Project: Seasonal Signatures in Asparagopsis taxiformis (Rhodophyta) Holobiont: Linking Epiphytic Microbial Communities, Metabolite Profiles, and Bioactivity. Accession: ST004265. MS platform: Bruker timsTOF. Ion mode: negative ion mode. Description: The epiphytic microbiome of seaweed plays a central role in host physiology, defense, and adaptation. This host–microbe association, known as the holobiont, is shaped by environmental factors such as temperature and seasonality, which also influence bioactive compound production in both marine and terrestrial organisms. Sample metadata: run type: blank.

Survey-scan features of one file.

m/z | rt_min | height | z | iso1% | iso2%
556.802 | 6.37 | 1.4e3 | - | - | -
425.845 | 6.40 | 1.4e3 | - | - | -
436.841 | 6.42 | 1.2e3 | - | - | -
580.813 | 6.42 | 1.1e3 | - | - | -
294.180 | 6.49 | 1.1e3 | - | - | -
350.839 | 6.50 | 1.4e3 | - | - | -
156.921 | 6.52 | 1.3e3 | - | - | -
482.872 | 6.52 | 1.2e3 | - | - | -
176.895 | 6.56 | 1.4e3 | - | - | -
718.761 | 6.56 | 1.2e3 | - | - | -
410.825 | 6.56 | 1.1e3 | - | - | -
474.848 | 6.61 | 1.4e3 | - | - | -
172.843 | 6.61 | 1.2e3 | - | - | -
450.838 | 6.66 | 1.5e3 | - | - | -
718.315 | 6.72 | 1.2e3 | - | - | -
156.943 | 6.77 | 1.3e3 | - | - | -
450.831 | 6.83 | 1.3e3 | - | - | -
390.832 | 6.84 | 1.2e3 | - | - | -
176.895 | 6.88 | 1.4e3 | - | - | -
144.965 | 6.88 | 1.3e3 | - | - | -
824.726 | 6.91 | 1.4e3 | - | - | -
474.848 | 6.91 | 1.3e3 | - | - | -
172.843 | 6.97 | 1.1e3 | - | - | -
580.813 | 6.97 | 1.0e3 | - | - | -
628.772 | 7.06 | 1.4e3 | - | - | -
443.142 | 7.10 | 1.4e3 | - | - | -
375.870 | 7.11 | 1.3e3 | - | - | -
176.896 | 7.11 | 1.1e3 | - | - | -
359.263 | 7.22 | 1.4e3 | - | - | -
368.884 | 7.26 | 1.3e3 | - | - | -
350.840 | 7.29 | 1.3e3 | - | - | -
354.861 | 7.43 | 1.4e3 | - | - | -
176.895 | 7.43 | 1.2e3 | - | - | -
284.868 | 7.71 | 1.4e3 | - | - | -
172.843 | 7.71 | 1.3e3 | - | - | -
307.196 | 7.76 | 1.3e3 | - | - | -
469.286 | 7.78 | 1.5e3 | - | - | -
195.906 | 8.04 | 1.5e3 | - | - | -
354.860 | 8.06 | 1.4e3 | - | - | -
405.156 | 8.06 | 1.2e3 | - | - | -
240.079 | 8.06 | 1.2e3 | - | - | -
331.291 | 8.14 | 1.5e3 | - | - | -
405.287 | 8.23 | 1.2e3 | - | - | -
136.892 | 8.29 | 1.3e3 | - | - | -
116.963 | 8.33 | 1.2e3 | - | - | -
470.242 | 8.47 | 1.4e3 | - | - | -
447.256 | 8.58 | 1.4e3 | - | - | -
261.060 | 8.58 | 1.1e3 | - | - | -
475.253 | 8.70 | 1.1e3 | - | - | -
465.308 | 8.75 | 1.5e3 | - | - | -
556.301 | 8.96 | 1.2e3 | - | - | -
443.142 | 9.06 | 1.3e3 | - | - | -
150.887 | 9.06 | 1.3e3 | - | - | -
475.254 | 9.08 | 1.3e3 | - | - | -
305.004 | 9.08 | 1.3e3 | - | - | -
682.331 | 9.15 | 1.2e3 | - | - | -
704.571 | 9.20 | 1.4e3 | - | - | -
174.887 | 9.20 | 1.4e3 | - | - | -
668.316 | 9.20 | 1.2e3 | - | - | -
591.464 | 9.30 | 1.4e3 | - | - | -
677.450 | 9.30 | 1.1e3 | - | - | -
791.544 | 9.35 | 1.3e3 | - | - | -
801.571 | 9.40 | 1.2e3 | - | - | -
471.273 | 9.43 | 1.4e3 | - | - | -
345.283 | 9.43 | 1.3e3 | - | - | -
457.259 | 9.48 | 1.4e3 | - | - | -
511.258 | 9.48 | 1.3e3 | - | - | -
199.171 | 9.63 | 1.1e3 | - | - | -
697.618 | 9.69 | 1.5e3 | - | - | -
823.645 | 9.91 | 1.2e3 | - | - | -
132.900 | 9.94 | 1.5e3 | - | - | -
913.584 | 9.97 | 1.4e3 | - | - | -
843.584 | 10.06 | 1.5e3 | - | - | -
582.358 | 10.09 | 1.2e3 | - | - | -
352.205 | 10.16 | 1.1e3 | - | - | -
294.180 | 10.19 | 1.3e3 | - | - | -
647.307 | 10.25 | 1.2e3 | - | - | -
641.305 | 10.35 | 1.5e3 | - | - | -
776.560 | 10.38 | 1.3e3 | - | - | -
469.229 | 10.41 | 1.5e3 | - | - | -
679.277 | 10.41 | 1.5e3 | - | - | -
429.213 | 10.44 | 1.4e3 | - | - | -
347.298 | 10.44 | 1.3e3 | - | - | -
131.945 | 10.47 | 1.3e3 | - | - | -
294.180 | 10.47 | 1.3e3 | - | - | -
277.183 | 10.53 | 1.3e3 | - | - | -
236.106 | 10.59 | 1.3e3 | - | - | -
129.056 | 10.63 | 1.3e3 | - | - | -
523.337 | 10.63 | 1.3e3 | - | - | -
420.153 | 10.63 | 1.1e3 | - | - | -
769.411 | 10.69 | 1.5e3 | - | - | -
132.868 | 10.69 | 1.2e3 | - | - | -
783.427 | 10.72 | 1.5e3 | - | - | -
487.364 | 10.75 | 1.4e3 | - | - | -
311.297 | 10.78 | 1.5e3 | - | - | -
538.397 | 10.78 | 1.4e3 | - | - | -
618.283 | 10.81 | 1.4e3 | - | - | -
601.355 | 10.81 | 1.4e3 | - | - | -
653.357 | 10.81 | 1.3e3 | - | - | -
705.185 | 10.84 | 1.5e3 | - | - | -
